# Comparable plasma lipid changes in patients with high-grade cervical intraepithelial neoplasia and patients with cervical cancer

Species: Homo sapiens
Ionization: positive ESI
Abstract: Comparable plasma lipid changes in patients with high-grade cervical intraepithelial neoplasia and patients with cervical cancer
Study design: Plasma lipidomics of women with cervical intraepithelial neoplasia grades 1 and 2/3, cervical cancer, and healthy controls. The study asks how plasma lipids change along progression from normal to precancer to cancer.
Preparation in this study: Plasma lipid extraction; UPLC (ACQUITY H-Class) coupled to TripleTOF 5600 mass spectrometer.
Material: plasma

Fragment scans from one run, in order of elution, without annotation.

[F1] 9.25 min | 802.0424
peak_mz;int
744.5465;12.97
759.5645;12.97
759.5801;17.15
802.0333;90.78
802.0413;100.00

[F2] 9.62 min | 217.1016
peak_mz;int
55.0575;4.44
98.9744;18.23
111.1129;8.89
129.1249;13.78
143.9619;8.89
158.0083;49.78
158.0119;45.34
158.0172;31.57
199.1692;8.89
217.1027;100.00

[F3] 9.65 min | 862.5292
peak_mz;int
99.0082;5.13
802.5222;15.89
862.5170;47.68
862.5253;100.00
862.5336;42.04

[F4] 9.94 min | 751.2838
peak_mz;int
125.0048;24.39
693.5432;48.78
693.5692;100.00
734.4753;24.39
749.1985;24.39

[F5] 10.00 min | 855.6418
peak_mz;int
797.5695;72.39
797.5775;82.43
797.5934;98.02
797.6014;72.39
855.6290;100.00
855.6414;90.48
855.6538;73.87

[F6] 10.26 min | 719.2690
peak_mz;int
184.0708;100.00
184.0823;50.00
409.1568;50.00
482.3301;50.00
490.9762;50.00
539.1577;50.00
570.8016;50.00
581.3889;50.00
605.7241;50.00
616.1379;50.00
636.2263;50.00
657.2381;50.00
658.6950;50.00
674.8422;50.00
674.9597;50.00
675.7161;50.00
677.0058;50.00

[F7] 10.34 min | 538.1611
peak_mz;int
78.0411;4.86
281.0505;9.71
505.0956;15.05
505.1146;19.91
521.1262;9.71
521.1520;24.75
538.1576;100.00

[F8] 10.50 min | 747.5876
peak_mz;int
184.0726;5.55
747.5856;100.00
747.5972;87.21

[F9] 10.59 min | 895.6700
peak_mz;int
837.5722;21.17
837.5967;59.33
837.6131;55.18
837.6335;29.47
837.6417;29.47
895.6656;100.00
895.6825;95.02

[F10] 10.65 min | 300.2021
peak_mz;int
89.0578;9.34
133.0849;14.49
240.9851;9.34
283.1627;33.18
283.1698;90.67
283.1769;100.00
283.1817;66.85
283.2316;9.34
300.1992;52.34

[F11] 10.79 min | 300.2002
peak_mz;int
89.0580;6.69
133.0852;10.37
283.1226;7.03
283.1702;89.31
283.1749;100.00
283.2011;10.37
300.2045;44.48

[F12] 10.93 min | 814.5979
peak_mz;int
756.5826;24.91
756.5982;21.40
814.5920;85.60
814.6041;100.00

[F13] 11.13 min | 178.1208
peak_mz;int
56.0517;1.58
58.0644;1.58
91.0543;3.16
96.0445;1.58
99.9862;1.58
119.0401;1.58
119.0478;4.90
178.1219;100.00

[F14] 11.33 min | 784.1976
peak_mz;int
124.9985;100.00
148.1295;100.00
770.0884;100.00

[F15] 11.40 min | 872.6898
peak_mz;int
813.6292;6.54
814.5887;6.54
814.6169;16.66
814.6290;19.93
814.6451;16.66
872.6816;100.00
872.6941;52.29
872.7025;48.36

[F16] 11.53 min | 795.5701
peak_mz;int
184.0711;7.41
654.5612;14.82
787.5927;14.82
795.5669;100.00
795.5789;91.92

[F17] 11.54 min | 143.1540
peak_mz;int
59.0614;9.80
59.0668;9.80
84.0762;9.80
84.0827;34.80
101.0075;20.10
101.1040;20.10
101.1069;29.91
101.1097;34.80
102.0952;9.80
143.1510;54.91
143.1544;85.27
143.1577;100.00

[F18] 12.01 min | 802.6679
peak_mz;int
385.2797;13.70
744.5629;28.08
744.5744;48.62
744.5860;41.78
744.5937;84.24
746.5883;21.23
802.6584;100.00
802.6704;35.62

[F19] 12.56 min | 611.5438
peak_mz;int
263.2430;10.87
576.4901;38.60
576.4969;33.15
576.5037;44.56
576.5240;22.28
594.5341;16.85
611.5382;100.00
611.5452;94.58

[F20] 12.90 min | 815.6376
peak_mz;int
184.0745;2.80
793.7907;5.88
815.6298;100.00
815.6379;97.75

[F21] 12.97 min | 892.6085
peak_mz;int
807.6230;13.80
832.5749;13.80
892.6069;100.00
892.6154;100.00

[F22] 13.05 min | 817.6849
peak_mz;int
184.0708;19.93
759.6170;57.06
759.6403;97.29
759.6481;94.58
759.6559;52.75
812.6616;23.82
817.6798;100.00
817.6879;98.09

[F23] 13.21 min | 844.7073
peak_mz;int
786.6143;30.40
786.6342;60.30
786.6461;55.86
786.6579;86.77
786.6738;71.09
844.6995;85.30
844.7119;100.00

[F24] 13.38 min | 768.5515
peak_mz;int
132.1458;5.15
171.1167;5.15
649.1135;5.15
665.2238;5.15
674.6771;5.15
715.5669;5.15
724.8110;10.31
737.8554;10.31
768.5450;100.00
768.5568;47.41

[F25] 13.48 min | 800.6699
peak_mz;int
108.0290;5.10
638.6027;10.21
769.7488;10.21
800.6603;100.00
800.6722;91.31

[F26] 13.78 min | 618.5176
peak_mz;int
59.0633;5.07
574.9114;10.15
575.2197;5.07
577.3973;5.07
618.5227;100.00

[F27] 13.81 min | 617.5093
peak_mz;int
369.8877;1.89
573.9698;3.78
617.5039;73.58
617.5109;100.00

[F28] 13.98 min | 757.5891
peak_mz;int
102.1280;4.41
420.3157;8.81
421.3069;8.81
757.5794;100.00
757.5950;77.98

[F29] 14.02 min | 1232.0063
peak_mz;int
813.6654;15.50
813.6936;27.91
814.6652;24.04
835.6478;15.50
836.6609;11.63
1231.9888;100.00
1231.9988;63.57
1232.0186;75.98

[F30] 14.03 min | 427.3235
peak_mz;int
83.0545;3.58
185.1171;7.17
427.3194;65.97
427.3282;100.00

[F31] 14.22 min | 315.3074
peak_mz;int
248.2352;5.68
248.2397;5.68
248.2530;7.51
266.2387;3.66
266.2502;7.51
266.2549;13.00
266.2595;7.51
298.2661;11.17
298.2758;24.35
298.2832;37.35
298.2929;11.17
315.3028;65.58
315.3104;100.00

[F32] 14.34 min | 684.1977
peak_mz;int
429.0880;9.21
684.1940;100.00
684.2014;81.54

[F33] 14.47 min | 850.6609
peak_mz;int
245.0801;3.98
815.6429;7.97
833.6573;7.97
850.6565;61.77
850.6647;100.00

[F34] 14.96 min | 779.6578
peak_mz;int
744.6073;26.29
744.6227;57.71
762.6351;10.31
779.6472;52.59
779.6551;100.00
779.6669;73.73

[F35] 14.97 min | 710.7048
peak_mz;int
59.0624;8.68
567.4310;5.60
692.6753;8.68
710.6996;91.01
710.7071;100.00

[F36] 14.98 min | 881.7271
peak_mz;int
881.5841;8.91
881.5967;11.08
881.6135;13.26
881.6387;11.08
881.6512;18.04
881.6722;9.13
881.6806;29.57
881.6932;25.66
881.7100;64.99
881.7267;100.00
881.7561;47.39
881.7687;25.44

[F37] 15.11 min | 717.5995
peak_mz;int
59.0646;5.08
717.5992;42.14
717.6068;100.00

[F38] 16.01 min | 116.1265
peak_mz;int
72.0843;6.49
74.0979;100.00

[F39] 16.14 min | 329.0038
peak_mz;int
98.9840;19.15
98.9868;23.83
174.9865;19.15
174.9996;23.83
176.9921;19.15
250.9966;14.49
252.9860;9.34
252.9928;33.18
329.0015;100.00

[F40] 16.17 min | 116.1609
peak_mz;int
72.0799;4.39
72.0847;4.95
74.0994;100.00
